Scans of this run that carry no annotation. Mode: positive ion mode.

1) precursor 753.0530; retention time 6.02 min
{[184.0733,672] / [703.5827,153] / [704.5778,75] / [705.5801,77] / [706.5419,999] / [707.5370,60] / [725.5618,146] / [744.5546,481] / [745.5581,53]}

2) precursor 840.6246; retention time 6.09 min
{[184.0737,115] / [782.5717,999] / [840.6193,213]}

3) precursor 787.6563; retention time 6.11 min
{[184.0733,280] / [727.5687,34] / [729.5892,999]}

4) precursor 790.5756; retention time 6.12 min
{[184.0737,176] / [369.3526,999] / [404.3894,320] / [607.4670,32] / [649.5244,65] / [732.5553,459] / [790.5640,943]}

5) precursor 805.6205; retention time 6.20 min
{[184.0731,350] / [622.4910,25] / [645.4835,11] / [746.4874,30] / [782.5678,45] / [787.6093,13] / [805.6197,999]}

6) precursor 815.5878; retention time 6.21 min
{[184.0738,206] / [806.5706,999] / [807.5739,860]}

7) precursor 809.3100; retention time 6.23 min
{[184.0733,999] / [185.0763,234] / [186.0776,108] / [794.5699,77] / [806.5728,85]}

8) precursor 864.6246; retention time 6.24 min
{[184.0735,100] / [806.5692,999] / [864.6238,129]}

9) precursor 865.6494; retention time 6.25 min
{[184.0737,101] / [806.5700,73] / [807.5741,999]}

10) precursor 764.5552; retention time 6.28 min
{[184.0733,80] / [579.5357,304] / [623.5037,999]}

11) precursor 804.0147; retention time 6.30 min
{[184.0726,749] / [185.0759,44] / [621.4833,94] / [745.4775,103] / [758.5685,917] / [759.5723,38] / [782.5690,999] / [783.5714,769] / [784.5731,305]}

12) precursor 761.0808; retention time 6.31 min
{[125.0001,35] / [184.0736,999] / [185.0767,317] / [186.0781,139]}

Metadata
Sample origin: Homo sapiens
Time: baseline
Clinical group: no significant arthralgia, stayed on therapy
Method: positive mode
Material: serum
Treatment: before aromatase inhibitor therapy
Data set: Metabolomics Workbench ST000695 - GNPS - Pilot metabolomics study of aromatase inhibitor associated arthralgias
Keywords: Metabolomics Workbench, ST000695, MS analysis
